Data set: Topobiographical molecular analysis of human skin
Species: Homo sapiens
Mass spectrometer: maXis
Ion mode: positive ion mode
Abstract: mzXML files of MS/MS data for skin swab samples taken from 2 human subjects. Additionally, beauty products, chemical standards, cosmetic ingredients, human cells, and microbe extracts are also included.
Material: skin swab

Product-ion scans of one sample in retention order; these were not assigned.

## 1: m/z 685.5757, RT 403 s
ABUNDANT, 50-100%: [133.086, 177.112, 221.142, 503.306]
LESS ABUNDANT, 15-50%: [161.116, 271.264, 315.291, 316.290, 353.213, 504.317]

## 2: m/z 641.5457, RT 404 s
ABUNDANT, 50-100%: [133.085, 221.139, 325.199, 337.104, 459.280]
LESS ABUNDANT, 15-50%: [177.111, 265.161, 309.192, 315.287, 338.110]

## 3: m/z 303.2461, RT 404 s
ABUNDANT, 50-100%: [145.086]
LESS ABUNDANT, 15-50%: [146.088, 201.151]
LOW ABUNDANCE, 0-15%: [99.010, 105.072, 107.066, 113.061, 127.077, 173.082, 265.247]

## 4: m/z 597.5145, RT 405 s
ABUNDANT, 50-100%: [133.086, 177.114, 221.136, 415.253]
LESS ABUNDANT, 15-50%: [183.209, 265.165, 271.263, 272.262, 315.290, 416.255]

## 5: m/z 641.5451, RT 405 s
ABUNDANT, 50-100%: [133.086, 325.198, 337.106, 459.280]
LESS ABUNDANT, 15-50%: [177.112, 221.139, 271.263, 315.293, 326.202, 338.111]

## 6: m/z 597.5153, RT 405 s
ABUNDANT, 50-100%: [133.085, 177.112, 221.138, 415.254]
LESS ABUNDANT, 15-50%: [183.209, 227.237, 265.164, 371.224, 416.254, 417.263]

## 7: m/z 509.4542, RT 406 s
ABUNDANT, 50-100%: [133.086, 327.199]
LESS ABUNDANT, 15-50%: [133.106, 134.088, 177.111, 221.138, 315.286, 328.204]
LOW ABUNDANCE, 0-15%: [183.211, 271.258]

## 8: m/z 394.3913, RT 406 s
ABUNDANT, 50-100%: [195.123, 377.326]
LESS ABUNDANT, 15-50%: [133.085, 196.127, 378.328]
LOW ABUNDANCE, 0-15%: [113.133, 163.079, 177.111, 221.137, 271.265]

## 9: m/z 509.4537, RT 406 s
ABUNDANT, 50-100%: [133.086, 177.111, 327.201]
LESS ABUNDANT, 15-50%: [221.138, 315.287, 328.203]
LOW ABUNDANCE, 0-15%: [178.113, 271.261, 283.177, 309.189]

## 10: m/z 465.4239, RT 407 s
ABUNDANT, 50-100%: [133.086, 283.176]
LESS ABUNDANT, 15-50%: [177.111, 239.153]
LOW ABUNDANCE, 0-15%: [111.118, 195.126, 227.237, 271.262, 284.181, 315.307]

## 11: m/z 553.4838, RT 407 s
ABUNDANT, 50-100%: [133.086, 177.112, 371.226]
LESS ABUNDANT, 15-50%: [183.210, 221.136, 271.264, 315.289, 372.225]
LOW ABUNDANCE, 0-15%: [265.163, 509.397]

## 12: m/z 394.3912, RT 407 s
ABUNDANT, 50-100%: [195.123]
LESS ABUNDANT, 15-50%: [377.326]
LOW ABUNDANCE, 0-15%: [133.086, 177.112, 196.126, 378.329]

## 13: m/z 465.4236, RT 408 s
ABUNDANT, 50-100%: [283.177]
LESS ABUNDANT, 15-50%: [133.086, 177.112, 284.175]
LOW ABUNDANCE, 0-15%: [134.089, 183.209, 195.125, 239.150, 265.166, 271.261]

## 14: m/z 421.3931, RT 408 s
ABUNDANT, 50-100%: [133.086, 239.149]
LESS ABUNDANT, 15-50%: [177.111]
LOW ABUNDANCE, 0-15%: [117.092, 127.149, 134.087, 151.097, 173.129, 221.136, 240.153]

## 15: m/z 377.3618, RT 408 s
ABUNDANT, 50-100%: [195.122]
LESS ABUNDANT, 15-50%: [133.086]
LOW ABUNDANCE, 0-15%: [107.072, 141.169, 151.096, 177.111, 196.125, 300.700, 338.153, 342.128]

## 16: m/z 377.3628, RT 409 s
ABUNDANT, 50-100%: [195.123]
LESS ABUNDANT, 15-50%: [133.086]
LOW ABUNDANCE, 0-15%: [107.071, 127.149, 151.095, 177.110, 178.119, 196.127]

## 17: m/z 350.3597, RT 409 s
ABUNDANT, 50-100%: [151.097]
LESS ABUNDANT, 15-50%: [333.298]
LOW ABUNDANCE, 0-15%: [107.068, 133.085, 152.098, 334.302]

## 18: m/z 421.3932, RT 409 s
ABUNDANT, 50-100%: [239.147]
LESS ABUNDANT, 15-50%: [129.015, 133.085, 177.111, 259.151]
LOW ABUNDANCE, 0-15%: [183.210, 213.075, 221.132, 240.153, 273.098]

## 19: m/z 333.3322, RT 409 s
ABUNDANT, 50-100%: [149.059]
LESS ABUNDANT, 15-50%: [105.033, 151.096]
LOW ABUNDANCE, 0-15%: [93.066, 113.130, 125.129, 133.084, 150.064, 169.188, 292.050]

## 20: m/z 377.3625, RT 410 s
ABUNDANT, 50-100%: [195.123]
LESS ABUNDANT, 15-50%: [133.085]
LOW ABUNDANCE, 0-15%: [107.069, 117.034, 141.169, 165.963, 177.112, 178.106, 183.208, 196.126]

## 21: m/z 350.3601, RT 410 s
ABUNDANT, 50-100%: [151.096]
LESS ABUNDANT, 15-50%: [152.100, 333.299]
LOW ABUNDANCE, 0-15%: [113.136, 133.086, 141.166, 153.100, 334.301, 347.712]

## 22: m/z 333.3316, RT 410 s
ABUNDANT, 50-100%: [149.060, 151.096]
LESS ABUNDANT, 15-50%: [105.033, 150.063]
LOW ABUNDANCE, 0-15%: [133.084, 152.096, 155.107, 183.208, 223.156, 279.696]

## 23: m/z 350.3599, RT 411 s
ABUNDANT, 50-100%: [151.096]
LESS ABUNDANT, 15-50%: [333.299]
LOW ABUNDANCE, 0-15%: [99.058, 133.084, 137.093, 152.099, 183.208, 202.102, 268.172, 334.304]

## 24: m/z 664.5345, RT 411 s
ABUNDANT, 50-100%: [661.520, 662.495]
LESS ABUNDANT, 15-50%: [163.083, 265.162, 305.150, 337.104, 410.128, 563.362, 660.525, 662.997]

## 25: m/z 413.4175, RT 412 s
ABUNDANT, 50-100%: [395.369]
LESS ABUNDANT, 15-50%: [107.082, 135.114, 143.083, 147.116, 173.129, 396.370]
LOW ABUNDANCE, 0-15%: [131.082, 213.161, 255.209]

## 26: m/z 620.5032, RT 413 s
ABUNDANT, 50-100%: [163.071, 280.179, 307.144, 600.462, 617.375]
LESS ABUNDANT, 15-50%: [131.093, 254.145, 311.203, 399.310, 417.331]

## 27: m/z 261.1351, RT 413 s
ABUNDANT, 50-100%: [103.061, 119.014, 153.068]

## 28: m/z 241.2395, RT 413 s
ABUNDANT, 50-100%: [135.116, 205.195, 223.204]
LESS ABUNDANT, 15-50%: [109.100, 121.101, 125.096, 139.111, 163.077, 163.146, 206.199]

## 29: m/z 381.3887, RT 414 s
ABUNDANT, 50-100%: [117.072, 131.088, 133.100, 145.101, 159.116, 173.128, 199.147, 241.197, 311.276, 379.250]

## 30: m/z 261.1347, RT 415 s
ABUNDANT, 50-100%: [113.058, 160.986, 174.091, 181.161, 186.091, 210.105, 220.884, 225.192, 230.151, 259.097]

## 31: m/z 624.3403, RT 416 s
ABUNDANT, 50-100%: [163.075]
LESS ABUNDANT, 15-50%: [105.034, 164.077, 221.118, 337.104, 427.172]
LOW ABUNDANCE, 0-15%: [149.056, 310.228, 369.132, 437.330]

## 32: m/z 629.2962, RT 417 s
ABUNDANT, 50-100%: [105.033, 261.105, 337.106, 339.108]
LESS ABUNDANT, 15-50%: [106.037, 318.194, 336.051, 370.650, 611.428, 612.457]

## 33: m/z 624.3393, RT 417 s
ABUNDANT, 50-100%: [163.075]
LESS ABUNDANT, 15-50%: [105.033, 221.115, 337.104]
LOW ABUNDANCE, 0-15%: [311.256, 338.109, 369.131, 427.352, 435.323, 607.250]

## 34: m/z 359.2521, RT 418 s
ABUNDANT, 50-100%: [163.075]
LESS ABUNDANT, 15-50%: [105.034]
LOW ABUNDANCE, 0-15%: [164.078, 173.077, 179.130, 193.033, 240.109, 350.159, 356.289, 357.290]

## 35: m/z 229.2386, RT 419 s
ABUNDANT, 50-100%: [95.087, 103.076, 117.091, 125.096, 145.119, 149.058]
LESS ABUNDANT, 15-50%: [105.033, 153.128, 178.112, 206.110]

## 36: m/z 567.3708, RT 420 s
ABUNDANT, 50-100%: [487.362]
LESS ABUNDANT, 15-50%: [371.228, 488.363, 553.431]
LOW ABUNDANCE, 0-15%: [177.112, 309.190, 337.103, 546.360, 565.412, 567.367]

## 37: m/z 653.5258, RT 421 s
ABUNDANT, 50-100%: [337.104]
LESS ABUNDANT, 15-50%: [338.109]
LOW ABUNDANCE, 0-15%: [133.087, 339.106, 365.137, 644.938]

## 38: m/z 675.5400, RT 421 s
ABUNDANT, 50-100%: [365.135]
LESS ABUNDANT, 15-50%: [337.104]
LOW ABUNDANCE, 0-15%: [163.074, 210.166, 259.139, 338.116, 343.157, 366.141, 575.426, 672.478]

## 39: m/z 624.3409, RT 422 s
ABUNDANT, 50-100%: [163.075]
LESS ABUNDANT, 15-50%: [105.033, 221.118, 369.133]
LOW ABUNDANCE, 0-15%: [133.082, 164.078, 233.074, 337.103, 428.182, 547.362]

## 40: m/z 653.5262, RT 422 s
ABUNDANT, 50-100%: [337.104]
LESS ABUNDANT, 15-50%: [338.108, 575.411]
LOW ABUNDANCE, 0-15%: [157.105, 339.113, 365.140, 366.137, 570.457, 576.422, 651.298]

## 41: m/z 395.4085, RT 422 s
ABUNDANT, 50-100%: [195.121, 377.326]
LESS ABUNDANT, 15-50%: [196.124, 378.330]
LOW ABUNDANCE, 0-15%: [105.070, 119.085, 133.086, 145.100, 147.117, 255.210]

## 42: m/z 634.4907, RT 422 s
ABUNDANT, 50-100%: [631.446, 631.947]
LESS ABUNDANT, 15-50%: [337.103, 338.107, 553.433, 623.451, 632.452]
LOW ABUNDANCE, 0-15%: [133.083, 177.117, 631.240]

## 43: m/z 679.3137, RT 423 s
ABUNDANT, 50-100%: [337.104, 365.136, 677.349]
LESS ABUNDANT, 15-50%: [366.137]
LOW ABUNDANCE, 0-15%: [335.151, 338.104, 368.155, 557.403, 558.404, 677.419]

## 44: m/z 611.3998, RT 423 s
ABUNDANT, 50-100%: [395.366, 531.388]
LESS ABUNDANT, 15-50%: [133.087, 177.113, 396.367, 532.385, 600.930, 601.920, 603.910, 609.439]

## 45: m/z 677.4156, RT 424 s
ABUNDANT, 50-100%: [337.105, 365.135]
LESS ABUNDANT, 15-50%: [366.139, 557.402, 558.404]
LOW ABUNDANCE, 0-15%: [331.178, 339.112, 576.415, 674.484, 675.464]

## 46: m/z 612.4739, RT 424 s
ABUNDANT, 50-100%: [395.366, 609.440, 609.936]
LESS ABUNDANT, 15-50%: [396.368, 531.388, 532.391, 601.423, 610.437]
LOW ABUNDANCE, 0-15%: [337.116, 600.920]

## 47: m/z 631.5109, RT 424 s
ABUNDANT, 50-100%: [629.236]
LESS ABUNDANT, 15-50%: [261.110, 409.125]
LOW ABUNDANCE, 0-15%: [243.096, 262.113, 410.130, 507.199, 553.422, 629.064, 629.408]

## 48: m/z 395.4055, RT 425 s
ABUNDANT, 50-100%: [105.069, 133.086, 145.102, 159.117, 195.122, 275.270, 377.326]
LESS ABUNDANT, 15-50%: [107.084, 173.133, 378.330]

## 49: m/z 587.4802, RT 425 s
ABUNDANT, 50-100%: [133.085, 578.908, 579.415, 581.391, 585.443]
LESS ABUNDANT, 15-50%: [333.182, 405.754, 571.395, 584.473, 585.404]

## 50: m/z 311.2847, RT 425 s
ABUNDANT, 50-100%: [109.073, 149.059, 149.133, 161.135, 165.165, 198.038, 209.155, 265.256, 269.176, 287.147]

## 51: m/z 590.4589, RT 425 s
ABUNDANT, 50-100%: [587.422, 587.925]
LESS ABUNDANT, 15-50%: [588.424, 588.938]
LOW ABUNDANCE, 0-15%: [221.135, 311.255, 412.374, 579.402, 579.909, 581.387]

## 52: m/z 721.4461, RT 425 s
ABUNDANT, 50-100%: [601.434]
LESS ABUNDANT, 15-50%: [309.124, 580.701, 619.448, 620.431, 621.456, 718.480]
LOW ABUNDANCE, 0-15%: [151.036, 193.946, 717.548]

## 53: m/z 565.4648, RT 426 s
ABUNDANT, 50-100%: [133.085, 556.895, 557.399, 559.373]
LESS ABUNDANT, 15-50%: [177.112, 285.282, 514.376, 557.898, 558.395, 563.356]

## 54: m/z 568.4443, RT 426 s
ABUNDANT, 50-100%: [565.412, 565.911, 566.418]
LESS ABUNDANT, 15-50%: [556.895, 557.400, 559.375, 559.870, 566.914]
LOW ABUNDANCE, 0-15%: [221.137, 557.895]

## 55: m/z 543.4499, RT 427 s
ABUNDANT, 50-100%: [337.103, 534.883, 535.382]
LESS ABUNDANT, 15-50%: [123.081, 133.086, 428.256, 535.883, 536.389, 537.363, 537.865]

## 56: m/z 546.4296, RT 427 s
ABUNDANT, 50-100%: [535.381, 543.394, 543.898]
LESS ABUNDANT, 15-50%: [133.088, 337.103, 534.884, 535.887, 537.362, 537.861, 544.396]

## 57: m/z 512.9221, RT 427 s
ABUNDANT, 50-100%: [133.088, 177.111, 243.145, 254.138, 265.163, 321.233, 375.193, 406.249, 417.232, 504.353]

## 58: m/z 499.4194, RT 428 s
ABUNDANT, 50-100%: [490.859, 491.356]
LESS ABUNDANT, 15-50%: [493.334, 493.833]
LOW ABUNDANCE, 0-15%: [111.074, 133.086, 482.348, 491.860, 492.359, 496.412]

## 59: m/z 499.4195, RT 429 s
ABUNDANT, 50-100%: [490.857, 491.358]
LESS ABUNDANT, 15-50%: [177.112, 491.858, 493.336, 493.833, 497.351]
LOW ABUNDANCE, 0-15%: [133.084, 482.348, 494.334]

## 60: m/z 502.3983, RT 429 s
ABUNDANT, 50-100%: [490.857, 491.361, 499.368]
LESS ABUNDANT, 15-50%: [133.085, 491.860, 493.339, 493.838, 494.342, 499.872, 500.377]

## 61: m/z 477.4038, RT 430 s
ABUNDANT, 50-100%: [468.844, 469.343]
LESS ABUNDANT, 15-50%: [469.848, 471.321, 471.824]
LOW ABUNDANCE, 0-15%: [133.088, 177.109, 370.737, 419.223, 470.349]

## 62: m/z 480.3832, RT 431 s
ABUNDANT, 50-100%: [468.847, 469.348, 469.842, 471.320, 471.823, 477.356, 477.856]
LESS ABUNDANT, 15-50%: [133.086, 371.243, 472.325]

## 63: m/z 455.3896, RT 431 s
ABUNDANT, 50-100%: [446.831, 447.331, 449.306, 449.810]
LESS ABUNDANT, 15-50%: [133.085, 340.210, 348.721, 351.195, 438.318, 447.829]

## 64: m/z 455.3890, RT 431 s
ABUNDANT, 50-100%: [446.830, 447.333]
LESS ABUNDANT, 15-50%: [133.088, 285.279, 325.298, 340.207, 341.206, 449.309, 449.809, 450.308]

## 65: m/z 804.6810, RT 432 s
ABUNDANT, 50-100%: [787.576]
LESS ABUNDANT, 15-50%: [133.087, 177.112, 265.166, 285.273, 311.190, 329.302, 547.398, 591.367, 788.574]

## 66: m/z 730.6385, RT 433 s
ABUNDANT, 50-100%: [117.087, 125.094, 143.103, 173.153, 231.200, 289.243, 365.131, 434.465, 464.303, 727.510]

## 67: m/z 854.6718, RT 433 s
ABUNDANT, 50-100%: [850.634, 851.510, 851.621]
LESS ABUNDANT, 15-50%: [156.186, 229.097, 349.185, 428.205, 773.585, 820.548, 852.576]

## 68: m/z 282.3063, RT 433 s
ABUNDANT, 50-100%: [247.242, 265.251]
LESS ABUNDANT, 15-50%: [111.117, 114.093, 135.118, 149.132, 163.148, 170.153, 243.232, 248.244]

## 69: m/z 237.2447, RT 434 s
ABUNDANT, 50-100%: [105.031, 127.113, 135.114, 149.129, 219.212]
LESS ABUNDANT, 15-50%: [121.102, 137.131, 163.074, 163.146, 193.196]

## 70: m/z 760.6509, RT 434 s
ABUNDANT, 50-100%: [743.549]
LESS ABUNDANT, 15-50%: [133.085, 177.110, 353.216, 744.556]
LOW ABUNDANCE, 0-15%: [285.275, 304.263, 309.191, 397.241, 483.343]

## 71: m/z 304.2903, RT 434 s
ABUNDANT, 50-100%: [113.058, 114.062, 249.189, 267.899, 289.216]

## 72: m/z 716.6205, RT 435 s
ABUNDANT, 50-100%: [699.524]
LESS ABUNDANT, 15-50%: [133.086, 285.279, 329.303, 700.523]
LOW ABUNDANCE, 0-15%: [175.098, 177.113, 221.137, 265.170, 286.285]

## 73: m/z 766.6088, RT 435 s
ABUNDANT, 50-100%: [107.068, 193.119, 337.107, 365.136, 521.403, 700.340, 721.781, 762.590, 763.589, 764.561]

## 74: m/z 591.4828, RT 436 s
ABUNDANT, 50-100%: [411.362]
LESS ABUNDANT, 15-50%: [412.366, 429.371]
LOW ABUNDANCE, 0-15%: [141.112, 413.369]

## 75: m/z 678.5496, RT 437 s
ABUNDANT, 50-100%: [365.134]
LESS ABUNDANT, 15-50%: [337.104]
LOW ABUNDANCE, 0-15%: [117.092, 323.257, 338.104, 366.139, 367.140, 658.498, 674.536, 675.529]

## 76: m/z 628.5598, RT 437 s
ABUNDANT, 50-100%: [611.470]
LESS ABUNDANT, 15-50%: [133.083, 285.280, 329.300, 612.479, 613.480]
LOW ABUNDANCE, 0-15%: [177.110, 241.253, 330.308, 415.253]

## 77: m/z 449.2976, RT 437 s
ABUNDANT, 50-100%: [369.295]
LESS ABUNDANT, 15-50%: [239.147, 370.305]
LOW ABUNDANCE, 0-15%: [109.069, 134.104, 157.122, 205.004, 371.286, 411.357, 435.368]

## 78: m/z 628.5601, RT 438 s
ABUNDANT, 50-100%: [611.472]
LESS ABUNDANT, 15-50%: [285.279, 612.476]
LOW ABUNDANCE, 0-15%: [133.085, 177.111, 221.138, 265.164, 329.305, 415.252, 613.479]

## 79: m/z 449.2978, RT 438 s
ABUNDANT, 50-100%: [369.297]
LESS ABUNDANT, 15-50%: [370.300]
LOW ABUNDANCE, 0-15%: [119.082, 164.114, 197.049, 205.200, 239.151, 413.307, 447.310, 447.389]

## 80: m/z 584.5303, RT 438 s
ABUNDANT, 50-100%: [567.445]
LESS ABUNDANT, 15-50%: [177.112, 371.228, 568.450]
LOW ABUNDANCE, 0-15%: [133.083, 221.139, 285.278, 329.302, 372.232, 569.454]

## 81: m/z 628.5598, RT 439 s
ABUNDANT, 50-100%: [611.474]
LESS ABUNDANT, 15-50%: [133.085, 285.278, 329.304, 415.254, 612.477]
LOW ABUNDANCE, 0-15%: [221.134, 265.167, 286.282, 613.473]

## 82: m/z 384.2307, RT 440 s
ABUNDANT, 50-100%: [272.068]
LESS ABUNDANT, 15-50%: [252.088, 273.072]
LOW ABUNDANCE, 0-15%: [233.073, 234.082, 251.086, 253.091, 295.154, 299.191, 317.201]

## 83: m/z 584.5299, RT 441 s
ABUNDANT, 50-100%: [567.445]
LESS ABUNDANT, 15-50%: [133.085, 177.111, 285.279, 568.447]
LOW ABUNDANCE, 0-15%: [221.140, 225.107, 265.162, 329.306, 371.230]

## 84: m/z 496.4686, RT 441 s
ABUNDANT, 50-100%: [479.395]
LESS ABUNDANT, 15-50%: [133.085, 177.112, 283.175, 480.398]
LOW ABUNDANCE, 0-15%: [221.138, 284.176, 285.279, 329.303, 481.401]

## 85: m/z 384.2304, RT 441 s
ABUNDANT, 50-100%: [272.066, 317.169]
LESS ABUNDANT, 15-50%: [107.078, 141.119, 190.981, 217.205, 252.095, 263.239, 279.267, 367.228]

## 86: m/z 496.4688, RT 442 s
ABUNDANT, 50-100%: [479.394]
LESS ABUNDANT, 15-50%: [283.175, 480.398]
LOW ABUNDANCE, 0-15%: [133.087, 177.112, 285.278, 329.304, 481.402]

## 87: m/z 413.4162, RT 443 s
ABUNDANT, 50-100%: [157.101, 393.352, 395.367, 396.366]
LESS ABUNDANT, 15-50%: [143.092, 145.102, 147.115, 207.207, 255.216, 381.333]

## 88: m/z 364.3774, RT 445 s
ABUNDANT, 50-100%: [151.097, 347.315]
LESS ABUNDANT, 15-50%: [133.086, 348.321]
LOW ABUNDANCE, 0-15%: [105.029, 141.163, 152.100, 197.224, 242.258, 285.279]

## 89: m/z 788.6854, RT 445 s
ABUNDANT, 50-100%: [115.112, 171.103, 173.153, 231.194, 233.175, 289.234, 771.585]
LESS ABUNDANT, 15-50%: [235.824, 309.259, 772.585]

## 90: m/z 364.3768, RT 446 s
ABUNDANT, 50-100%: [151.096]
LESS ABUNDANT, 15-50%: [163.073, 347.311]
LOW ABUNDANCE, 0-15%: [89.059, 159.125, 164.078, 171.123, 229.106, 243.106, 348.313]

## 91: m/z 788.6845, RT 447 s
ABUNDANT, 50-100%: [173.154, 231.195, 289.233, 771.581]
LESS ABUNDANT, 15-50%: [107.087, 117.095, 175.127, 405.322, 486.284, 772.590]

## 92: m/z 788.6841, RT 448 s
ABUNDANT, 50-100%: [173.154, 231.194]
LESS ABUNDANT, 15-50%: [115.111, 184.075, 233.172, 289.238, 447.300, 476.323, 771.572, 772.596]

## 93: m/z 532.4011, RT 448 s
ABUNDANT, 50-100%: [435.368, 452.393]
LESS ABUNDANT, 15-50%: [239.146, 436.373]
LOW ABUNDANCE, 0-15%: [119.085, 121.097, 142.078, 263.130, 337.229, 453.401]

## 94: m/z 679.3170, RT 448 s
ABUNDANT, 50-100%: [337.103, 365.136]
LESS ABUNDANT, 15-50%: [338.107, 366.135]
LOW ABUNDANCE, 0-15%: [186.110, 261.115, 367.142, 457.353, 524.354, 677.407]

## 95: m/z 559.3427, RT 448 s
ABUNDANT, 50-100%: [142.938, 195.061, 337.095, 439.339, 448.422, 455.349, 479.330, 525.470]
LESS ABUNDANT, 15-50%: [222.147, 556.404]

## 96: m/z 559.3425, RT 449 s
ABUNDANT, 50-100%: [142.938, 227.163, 239.084, 411.310, 435.310, 439.340, 440.348, 455.338, 480.393, 480.424]

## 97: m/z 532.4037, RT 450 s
ABUNDANT, 50-100%: [435.368]
LESS ABUNDANT, 15-50%: [239.146, 436.370, 452.392]
LOW ABUNDANCE, 0-15%: [255.223, 288.230, 355.249, 453.395, 457.340, 529.325]

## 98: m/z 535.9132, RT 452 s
ABUNDANT, 50-100%: [309.278, 533.386]
LESS ABUNDANT, 15-50%: [133.086, 269.247, 310.283, 524.863, 525.375, 527.348, 533.884]
LOW ABUNDANCE, 0-15%: [457.353]

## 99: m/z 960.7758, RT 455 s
ABUNDANT, 50-100%: [309.279]
LESS ABUNDANT, 15-50%: [310.282]
LOW ABUNDANCE, 0-15%: [135.165, 441.356, 469.162, 515.391, 526.318, 745.862, 943.659, 944.655]

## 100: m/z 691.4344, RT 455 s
ABUNDANT, 50-100%: [365.136, 571.418]
LESS ABUNDANT, 15-50%: [347.254, 572.424, 573.418]
LOW ABUNDANCE, 0-15%: [135.080, 142.935, 239.085, 265.097, 611.406]

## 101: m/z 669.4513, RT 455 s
ABUNDANT, 50-100%: [589.427]
LESS ABUNDANT, 15-50%: [283.262, 590.431]
LOW ABUNDANCE, 0-15%: [228.060, 284.265, 307.196, 348.263, 586.480, 591.423, 654.488]

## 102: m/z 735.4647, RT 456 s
ABUNDANT, 50-100%: [615.444, 616.448]
LESS ABUNDANT, 15-50%: [142.935, 337.109, 391.271, 634.455, 635.459]
LOW ABUNDANCE, 0-15%: [310.193, 403.315, 571.422]

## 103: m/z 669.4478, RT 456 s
ABUNDANT, 50-100%: [589.429]
LESS ABUNDANT, 15-50%: [283.258, 284.264, 325.298, 590.429]
LOW ABUNDANCE, 0-15%: [193.108, 210.117, 311.227, 393.287, 586.474]

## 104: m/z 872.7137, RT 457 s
ABUNDANT, 50-100%: [309.279]
LESS ABUNDANT, 15-50%: [310.280, 855.602]
LOW ABUNDANCE, 0-15%: [109.101, 133.083, 149.061, 337.109, 365.135, 856.610, 857.610]

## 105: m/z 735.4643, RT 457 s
ABUNDANT, 50-100%: [615.445]
LESS ABUNDANT, 15-50%: [195.062, 616.452, 617.446, 633.452, 635.465, 656.509, 657.505]
LOW ABUNDANCE, 0-15%: [166.956, 634.460]

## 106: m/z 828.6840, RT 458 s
ABUNDANT, 50-100%: [309.278]
LESS ABUNDANT, 15-50%: [310.282, 811.579]
LOW ABUNDANCE, 0-15%: [115.111, 135.116, 173.155, 231.191, 812.575, 813.583, 825.436]

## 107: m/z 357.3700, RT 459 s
ABUNDANT, 50-100%: [163.074]
LESS ABUNDANT, 15-50%: [105.034, 163.145, 294.227, 321.313, 322.319]
LOW ABUNDANCE, 0-15%: [121.101, 129.095, 181.160, 209.189]

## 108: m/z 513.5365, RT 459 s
ABUNDANT, 50-100%: [239.236, 257.246]
LESS ABUNDANT, 15-50%: [240.241, 258.250, 510.350]
LOW ABUNDANCE, 0-15%: [109.101, 137.131, 275.258, 347.219, 511.345]

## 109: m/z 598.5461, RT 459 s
ABUNDANT, 50-100%: [301.210, 581.458]
LESS ABUNDANT, 15-50%: [177.112, 183.099, 291.116, 299.290, 302.210, 563.381, 582.471, 595.375]

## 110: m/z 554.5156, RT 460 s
ABUNDANT, 50-100%: [537.436]
LESS ABUNDANT, 15-50%: [301.209, 327.202, 538.441]
LOW ABUNDANCE, 0-15%: [133.086, 221.142, 299.291, 313.205, 343.320, 539.437]

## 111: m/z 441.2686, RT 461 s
ABUNDANT, 50-100%: [151.096, 439.314]
LESS ABUNDANT, 15-50%: [147.112, 149.128, 236.211, 297.210, 361.327, 401.136, 438.286, 439.265]

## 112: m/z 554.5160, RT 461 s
ABUNDANT, 50-100%: [537.437]
LESS ABUNDANT, 15-50%: [133.083, 299.294, 327.200, 538.443]
LOW ABUNDANCE, 0-15%: [177.111, 283.174, 343.319, 355.080, 493.417]

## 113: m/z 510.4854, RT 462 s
ABUNDANT, 50-100%: [493.409]
LESS ABUNDANT, 15-50%: [177.112, 283.173, 299.296, 494.413]
LOW ABUNDANCE, 0-15%: [133.087, 211.241, 284.175, 343.325, 495.412]

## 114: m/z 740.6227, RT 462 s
ABUNDANT, 50-100%: [309.279]
LESS ABUNDANT, 15-50%: [173.154, 310.282, 337.103, 365.135, 723.520]
LOW ABUNDANCE, 0-15%: [91.057, 139.107, 372.248, 725.529]

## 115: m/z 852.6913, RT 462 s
ABUNDANT, 50-100%: [807.990, 848.657, 849.647]
LESS ABUNDANT, 15-50%: [163.145, 167.103, 252.183, 353.329, 431.928, 705.812, 850.647]

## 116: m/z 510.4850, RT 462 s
ABUNDANT, 50-100%: [493.410]
LESS ABUNDANT, 15-50%: [133.085, 283.176, 494.413]
LOW ABUNDANCE, 0-15%: [177.113, 211.247, 255.267, 299.295, 343.319, 495.417]

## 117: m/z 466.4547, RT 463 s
ABUNDANT, 50-100%: [449.383]
LESS ABUNDANT, 15-50%: [133.085, 239.149, 450.387]
LOW ABUNDANCE, 0-15%: [177.112, 299.295, 451.391]

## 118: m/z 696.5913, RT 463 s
ABUNDANT, 50-100%: [309.278]
LESS ABUNDANT, 15-50%: [310.282, 679.499, 680.508]
LOW ABUNDANCE, 0-15%: [109.098, 115.067, 133.084, 151.112, 255.205, 269.274]
